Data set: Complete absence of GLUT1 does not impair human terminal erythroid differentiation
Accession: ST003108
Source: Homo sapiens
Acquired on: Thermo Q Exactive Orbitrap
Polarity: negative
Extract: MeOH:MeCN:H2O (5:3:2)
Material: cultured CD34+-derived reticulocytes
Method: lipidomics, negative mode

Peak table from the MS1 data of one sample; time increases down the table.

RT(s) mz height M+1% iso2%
139 752.398 2.7e4 - -
139 404.257 2.5e4 - -
139 173.081 2.3e4 - -
139 243.160 1.6e4 - -
139 620.357 1.6e4 - -
139 185.910 1.5e4 - -
139 351.221 7.0e4 - -
139 555.332 5.9e4 - -
139 734.389 4.9e4 35 -
139 888.561 2.7e4 - -
139 576.331 2.6e4 - -
139 768.392 2.2e4 - -
139 764.398 2.0e4 - -
139 625.355 1.9e4 - -
139 249.149 1.4e4 - -
139 141.054 1.3e4 - -
140 664.420 1.5e5 36 -
140 740.436 6.0e4 - -
140 708.409 4.9e4 - -
140 537.323 4.5e4 54 -
140 353.306 3.1e4 - -
140 771.394 2.6e4 - -
140 720.445 2.6e4 - -
140 628.362 2.5e4 - -
140 720.374 1.8e4 - -
140 696.374 1.3e5 34 -
140 747.433 6.7e4 - -
140 710.464 5.9e4 - -
140 221.154 5.8e4 - -
140 682.357 4.2e4 - -
140 392.257 3.7e4 - -
140 712.368 3.6e4 - -
140 447.312 3.2e4 - -
140 411.239 2.3e4 - -
140 792.430 2.3e4 - -
140 435.251 1.5e4 - -
141 457.365 1.0e5 - -
141 694.357 3.2e4 - -
141 726.384 3.1e4 - -
141 523.343 3.4e4 - -
141 722.389 2.9e4 - -
141 402.359 2.8e4 - -
141 634.323 2.5e4 - -
141 237.113 2.4e4 - -
141 571.328 2.3e4 - -
142 710.389 1.3e5 36 -
142 678.363 1.2e5 29 -
142 484.364 9.8e4 - -
142 251.202 9.7e4 - -
142 444.406 7.4e4 - -
142 691.407 5.7e4 61 -
142 353.216 4.4e4 - -
142 661.346 3.6e4 - -
142 437.208 1.8e4 - -
143 557.321 1.6e5 - -
143 301.166 1.4e5 - -
143 540.330 9.2e4 - -
143 729.422 5.5e4 49 -
143 754.402 4.5e4 - -
143 720.407 3.9e4 - -
143 626.331 3.8e4 - -
143 311.259 2.7e4 - -
143 227.129 2.0e4 - -
143 692.377 1.5e4 - -
143 771.444 1.3e5 48 -
143 732.397 8.5e4 - -
143 723.390 7.3e4 - -
143 736.441 6.8e4 - -
143 627.391 6.7e4 - -
143 606.342 4.4e4 - -
143 369.301 4.0e4 - -
143 736.404 3.7e4 - -
143 513.307 3.0e4 - -
143 475.321 1.5e5 - -
143 479.284 1.3e5 - -
143 636.388 1.0e5 - -
143 536.299 1.0e5 - -
143 803.438 4.8e4 - -
143 738.420 4.4e4 - -
143 585.364 3.7e4 - -
143 716.376 2.4e4 - -
145 552.333 1.4e5 - -
145 638.368 1.2e5 30 -
145 301.217 8.8e4 - -
145 502.294 8.8e4 36 -
145 697.356 8.6e4 - -
145 561.320 5.8e4 - -
145 668.379 5.4e4 - -
145 706.393 5.1e4 - -
145 277.127 4.0e4 - -
145 644.318 3.7e4 - -
145 555.291 3.4e4 - -
145 704.378 3.3e4 - -
145 755.402 2.5e4 - -
145 327.290 2.4e4 - -
145 875.146 2.1e4 - -
145 680.378 9.5e4 - -
145 837.515 8.5e4 50 -
145 666.399 6.1e4 - -
145 596.358 5.3e4 - -
145 221.081 2.0e4 - -
146 341.270 1.5e5 - -
146 726.456 1.2e5 44 -
146 566.346 9.1e4 - -
146 632.358 3.0e4 - -
146 453.169 3.0e4 - -
146 672.389 2.4e4 - -
146 467.265 1.4e5 - -
146 648.352 1.1e5 38 -
146 633.320 1.0e5 - -
146 630.378 9.8e4 35 -
146 766.402 7.7e4 - -
146 696.410 7.1e4 - -
146 325.275 6.9e4 - -
146 634.373 6.6e4 35 -
146 564.331 6.3e4 - -
146 511.305 6.1e4 - -
146 718.394 5.5e4 50 -
146 443.302 5.3e4 - -
146 703.406 4.4e4 - -
146 620.357 2.9e4 - -
146 657.401 2.5e4 - -
147 481.332 1.4e5 - -
147 407.317 1.4e5 - -
147 419.280 1.0e5 - -
147 725.388 8.8e4 40 -
147 680.414 7.4e4 - -
147 696.445 4.9e4 - -
147 236.105 3.5e4 - -
147 562.317 2.2e4 - -
148 576.331 1.4e5 29 -
148 506.288 1.1e5 - -
148 225.025 9.8e4 - -
148 465.337 8.4e4 - -
148 662.368 6.0e4 46 -
148 664.347 6.0e4 - -
148 803.495 6.0e4 - -
148 240.058 4.9e4 - -
148 241.056 4.4e4 - -
148 694.395 3.6e4 - -
148 265.217 2.7e4 - -
148 220.146 2.3e4 - -
148 225.149 1.7e4 - -
148 441.195 9.8e4 - -
148 664.419 8.0e4 41 -
148 685.396 7.9e4 52 -
148 522.202 7.6e4 - -
148 1121.645 5.9e4 60 -
148 525.322 5.4e4 - -
148 466.328 4.9e4 - -
148 748.392 4.8e4 54 -
148 493.354 4.7e4 - -
148 655.385 4.4e4 - -
148 662.404 3.7e4 - -
148 464.315 3.6e4 - -
148 674.368 3.4e4 - -
148 646.373 2.8e4 - -
148 764.434 2.3e4 - -
148 219.977 2.2e4 - -
149 367.285 1.4e5 28 -
149 836.482 9.4e4 46 -
149 1065.653 8.7e4 58 -
149 597.343 8.0e4 40 -
149 437.267 7.9e4 - -
149 449.254 7.4e4 - -
149 225.007 7.4e4 - -
149 908.515 2.5e4 - -
149 590.346 2.5e4 - -
149 660.389 2.1e4 - -
150 447.064 1.3e5 44 -
150 673.395 1.1e5 42 -
150 566.347 9.5e4 - -
150 327.254 9.2e4 22 -
150 494.325 8.2e4 37 -
150 694.430 7.6e4 - -
150 664.383 6.6e4 41 -
150 892.519 5.9e4 50 -
150 622.373 5.4e4 - -
150 592.326 3.9e4 - -
150 688.383 3.5e4 - -
150 383.317 3.4e4 - -
150 535.305 3.2e4 - -
150 676.383 3.1e4 - -
150 393.228 3.0e4 - -
150 536.336 2.8e4 - -
150 822.550 2.1e4 - -
150 457.317 1.4e5 28 -
150 678.435 1.2e5 39 -
150 675.411 7.1e4 55 -
150 736.391 4.4e4 52 -
150 461.306 3.6e4 - -
150 613.394 2.5e4 - -
150 477.359 1.7e4 - -
150 438.300 1.3e5 29 -
150 638.404 1.3e5 42 -
150 627.391 1.0e5 - -
150 419.257 8.6e4 - -
150 306.135 8.2e4 - -
150 678.399 8.2e4 39 -
150 534.320 6.7e4 - -
